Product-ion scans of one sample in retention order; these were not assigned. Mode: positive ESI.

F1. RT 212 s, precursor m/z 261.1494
88.1130 13, 98.9752 100, 99.9839 29, 139.0023 6, 140.9641 14, 141.0357 37, 141.0430 6, 149.0323 23, 159.0012 24, 159.0235 39, 160.0334 12, 202.1249 7, 219.1156 35, 261.1455 58

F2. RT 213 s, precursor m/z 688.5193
89.0605 1, 105.0702 3, 133.0858 4, 149.0285 2, 177.1111 3, 185.0923 1, 219.0791 1, 245.1041 1, 249.1106 1, 271.1378 3, 285.1602 2, 285.1750 1, 391.2897 3, 395.2079 1, 403.2148 3, 411.1980 1, 413.2204 3, 431.2261 11, 459.2846 2, 465.1783 2, 483.3795 2, 503.2965 4, 503.3133 9, 511.2478 3, 511.2615 2, 533.2597 2, 549.2700 9, 551.2863 16, 653.4508 4, 671.3388 27, 671.3803 2, 671.5119 5, 688.5175 100

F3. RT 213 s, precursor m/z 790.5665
184.0731 13, 650.4428 1, 690.4629 1, 772.5479 16, 790.5579 100

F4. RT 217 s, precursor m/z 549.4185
89.0611 4, 119.0856 3, 133.0853 7, 177.1114 4, 204.9803 4, 221.1390 2, 317.1068 16, 341.3425 2, 377.1282 4, 406.2495 3, 489.2513 40, 507.2626 2, 532.2755 20, 532.3860 2, 540.9025 32, 549.4152 100

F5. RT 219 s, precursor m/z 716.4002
105.0732 1, 111.0480 1, 171.1008 1, 184.0734 2, 249.1174 1, 285.1599 2, 326.2664 1, 358.3100 3, 369.2238 1, 381.1844 2, 381.2988 1, 397.2042 1, 403.2110 2, 407.1358 1, 411.2114 1, 413.2159 3, 431.2270 6, 498.2468 1, 511.2430 1, 534.1732 1, 549.2672 2, 551.2964 1, 617.1829 3, 617.3328 2, 656.1489 2, 656.1923 1, 656.2303 1, 656.2873 5, 671.3533 13, 674.2863 1, 675.2545 15, 675.3029 4, 698.1441 1, 699.5414 2, 716.3971 100

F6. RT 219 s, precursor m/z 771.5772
381.2986 5, 413.2661 100, 771.5723 22

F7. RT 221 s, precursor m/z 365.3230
59.0605 1, 84.0785 1, 99.0629 2, 127.0905 1, 180.0796 1, 200.9834 1, 203.0504 2, 222.1288 1, 223.1144 1, 244.9178 1, 270.9433 1, 278.1933 1, 281.1921 2, 282.1266 1, 282.1514 1, 291.2822 2, 305.3332 1, 347.2995 3, 347.3248 1, 365.3253 100

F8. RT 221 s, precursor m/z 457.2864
88.1122 4, 155.0315 4, 173.0416 12, 285.1674 12, 289.0963 5, 323.2258 49, 337.2418 39, 345.1602 10, 397.2930 100, 401.2242 32, 457.2844 89

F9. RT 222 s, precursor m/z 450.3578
59.0619 100, 60.0658 10, 60.0822 14, 133.0871 4, 149.0226 11, 151.0932 4, 347.3163 24, 391.2821 5, 433.3895 5

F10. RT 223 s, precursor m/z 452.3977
59.0686 6, 60.0653 2, 88.1164 1, 89.0584 6, 133.0872 16, 149.0202 5, 177.1108 4, 195.1315 6, 239.1509 20, 272.1186 3, 349.3226 12, 365.2310 4, 381.3174 2, 391.2970 4, 391.3668 4, 417.3166 11, 435.2990 2, 435.3358 4, 435.3589 20, 435.3868 16, 452.3938 100

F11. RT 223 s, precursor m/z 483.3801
88.1131 11, 89.0621 12, 133.0875 22, 177.1071 6, 199.1279 12, 214.9950 10, 284.1839 33, 327.2966 5, 328.3009 6, 329.2959 30, 340.2091 6, 423.0377 6, 423.2704 11, 423.3275 100, 465.3374 13, 466.3488 33, 474.8610 80

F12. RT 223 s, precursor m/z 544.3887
88.1131 12, 154.0967 1, 154.1300 1, 167.9931 5, 184.0775 4, 227.0788 14, 413.2529 4, 482.2151 4, 484.1293 8, 485.3495 4, 509.3368 8, 526.3369 4, 544.3863 100

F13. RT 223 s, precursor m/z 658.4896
133.0634 2, 177.0905 25, 459.2599 3, 658.4870 100

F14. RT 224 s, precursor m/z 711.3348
59.0637 16, 233.1748 3, 234.8968 1, 321.1578 2, 425.3255 7, 426.3143 10, 427.3176 11, 591.2027 6, 626.3455 4, 651.3321 2, 676.2457 5, 694.5620 11, 694.5824 7, 711.3301 100

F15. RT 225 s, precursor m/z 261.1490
54.9872 17, 98.9759 65, 98.9824 12, 99.9761 12, 99.9838 35, 141.0146 63, 141.0386 54, 141.0458 7, 142.0881 14, 149.0266 36, 159.0006 30, 159.0327 30, 160.0006 15, 160.0292 30, 201.0371 100, 201.0971 17, 261.1505 19

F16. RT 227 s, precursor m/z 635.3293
163.1114 3, 219.1732 3, 219.1824 1, 223.0497 2, 241.1949 3, 245.1317 1, 271.2054 1, 279.1142 3, 335.1772 3, 361.1100 1, 467.1444 10, 523.1981 17, 534.3348 3, 544.1411 3, 558.1736 1, 579.2527 11, 579.2736 7, 591.1418 3, 618.4239 6, 626.9736 4, 635.3237 100

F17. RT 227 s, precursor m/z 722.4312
88.1127 8, 413.2687 72, 662.2458 17, 662.3185 6, 662.3502 19, 662.4057 4, 687.3857 4, 705.2158 6, 705.2578 8, 722.4292 100

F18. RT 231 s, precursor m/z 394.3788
58.0759 5, 59.0626 100, 71.0909 4, 113.1306 6, 149.0231 47, 150.0262 69, 151.0282 72, 152.0310 24, 168.0406 5, 169.0393 13, 170.0495 4, 195.1286 18, 229.9216 5, 281.1643 11, 282.1779 6, 307.1720 5, 377.3114 5, 377.3304 13, 394.3761 75

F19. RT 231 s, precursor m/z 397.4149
59.0628 6, 72.0841 4, 88.1122 100, 89.1184 9, 102.1296 8, 127.0847 8, 155.0316 46, 173.0412 46, 216.9428 17, 233.1301 10, 269.1936 5, 285.1655 73, 310.3099 39, 314.1842 6, 316.3030 9, 337.2409 12, 337.3264 12, 397.4171 75

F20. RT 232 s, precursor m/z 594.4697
83.0832 3, 100.1109 7, 477.3979 6, 487.0479 16, 534.3160 20, 577.3632 7, 577.4955 7, 594.4669 100

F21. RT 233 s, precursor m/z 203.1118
82.9998 100, 101.0081 45, 101.9512 7, 102.0923 7, 105.0744 8, 123.0793 16, 143.0584 100, 161.0952 19

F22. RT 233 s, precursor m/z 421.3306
74.1015 2, 154.9223 2, 198.9591 4, 229.0004 1, 256.9589 3, 257.0007 21, 257.0346 3, 300.9908 5, 321.1328 3, 326.0481 3, 338.1391 1, 338.9643 9, 361.0490 5, 361.1133 5, 421.3295 100

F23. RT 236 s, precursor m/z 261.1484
98.9757 100, 101.0575 19, 139.0031 22, 139.9971 7, 140.9548 15, 140.9841 7, 141.0160 7, 141.0369 59, 159.0400 39, 177.0792 41, 201.0590 64, 201.0975 18

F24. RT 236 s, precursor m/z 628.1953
207.0342 9, 223.0621 20, 267.0009 18, 281.0529 22, 297.0847 9, 341.0201 16, 355.0712 81, 371.1024 100, 429.0894 19, 445.1274 29, 611.1593 7, 628.1951 70

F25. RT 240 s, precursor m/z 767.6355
117.0916 4, 175.1322 9, 233.1743 7, 483.3526 100, 750.6088 36, 767.6342 69

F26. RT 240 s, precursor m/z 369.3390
85.0665 9, 127.0916 4, 221.0069 5, 267.2655 5, 324.3250 100, 352.1804 8, 369.3390 25

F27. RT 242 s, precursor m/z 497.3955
59.0634 6, 184.0719 37, 184.0857 13, 185.0787 6, 276.2593 2, 283.1720 11, 284.1764 2, 377.0703 22, 377.1991 5, 393.0599 8, 413.2634 31, 415.2790 46, 420.3500 29, 420.3656 6, 423.2155 6, 437.1612 11, 437.2078 9, 437.3358 25, 444.3973 11, 453.2421 6, 453.2646 9, 462.3772 6, 462.4022 9, 479.3376 45, 480.3486 6, 480.3764 6, 480.3965 3, 497.3937 100

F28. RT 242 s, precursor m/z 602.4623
88.1126 20, 132.1342 1, 133.0847 1, 134.0916 1, 146.9847 3, 211.0810 1, 212.1196 5, 399.2458 2, 416.2438 6, 417.2555 4, 525.2044 2, 543.3380 14, 567.4289 1, 584.4877 3, 602.4589 100

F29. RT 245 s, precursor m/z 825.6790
117.0903 4, 175.1327 7, 233.1754 5, 291.2161 4, 541.3942 100, 808.6501 32, 825.6757 73

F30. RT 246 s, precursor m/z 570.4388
88.1194 2, 133.0646 6, 177.0908 39, 184.0702 2, 371.2083 8, 371.2285 8, 391.2787 2, 409.3137 2, 413.2662 5, 414.2640 3, 428.9738 2, 432.1977 2, 459.0274 3, 479.3672 2, 489.4692 14, 493.3951 3, 510.2380 8, 510.2621 7, 517.4587 4, 517.4785 2, 535.4597 4, 535.4734 6, 553.3531 3, 553.4253 7, 553.4819 12, 570.4329 100

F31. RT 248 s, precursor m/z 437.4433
88.1134 25, 149.0236 64, 150.0266 28, 167.0345 11, 168.0384 11, 256.9627 6, 261.1488 6, 262.1544 5, 279.1571 10, 280.1651 18, 350.3341 9, 377.3275 7, 391.2848 14, 392.2857 100, 419.3925 4, 420.3478 5, 437.4463 21

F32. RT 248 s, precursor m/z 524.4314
104.1085 17, 116.1061 10, 132.1402 5, 153.0546 14, 184.0747 61, 205.1255 4, 223.1199 6, 251.1661 8, 258.1089 4, 321.2585 8, 335.2558 8, 341.3183 7, 349.2784 6, 419.3467 23, 419.3633 8, 461.3619 13, 479.3774 100, 506.3581 36, 524.4388 21

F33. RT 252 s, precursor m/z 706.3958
88.1138 15, 184.0730 1, 316.1898 2, 413.2643 3, 451.3425 1, 451.3560 1, 521.2952 1, 542.3074 1, 584.1710 1, 600.2106 1, 619.3444 1, 644.4091 1, 646.1623 2, 646.2165 1, 646.2556 2, 646.3560 1, 646.4780 1, 671.4718 1, 688.1730 1, 689.4114 1, 689.4695 2, 706.4003 100

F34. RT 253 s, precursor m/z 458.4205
88.1139 92, 155.0306 8, 173.0426 8, 191.1757 5, 285.1651 13, 286.1688 12, 315.1818 9, 371.1953 4, 398.2937 97, 399.2444 4, 423.3506 18, 423.3755 13, 441.2817 7, 441.3207 7, 441.3584 11, 441.4062 4, 458.4189 100

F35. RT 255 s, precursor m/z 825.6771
175.1338 9, 233.1738 8, 291.2138 7, 541.3939 100, 808.6507 37, 825.6768 73

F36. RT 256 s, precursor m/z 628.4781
104.1089 1, 133.0662 2, 177.0909 21, 415.2319 4, 569.3569 11, 611.4141 1, 611.4363 3, 628.4713 100

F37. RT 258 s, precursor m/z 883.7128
175.1323 7, 233.1743 6, 599.4354 100, 866.6938 30, 883.7189 93

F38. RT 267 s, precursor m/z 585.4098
133.0618 10, 177.0912 100, 178.0930 34, 247.0023 6, 248.0122 9, 372.2072 24, 413.2669 6, 498.2894 12, 525.3419 7, 585.4137 79

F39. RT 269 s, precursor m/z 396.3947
59.0631 100, 338.3458 13, 396.3957 85

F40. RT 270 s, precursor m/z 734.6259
173.0425 5, 285.1684 11, 397.2938 100, 734.6241 56

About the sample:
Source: Rattus norvegicus
Sample: material: plasma; time: 106 week of age; strain: low responder to training (LRT); treatment: untrained control; sex: Female; method: RP LC-QTOF
Title: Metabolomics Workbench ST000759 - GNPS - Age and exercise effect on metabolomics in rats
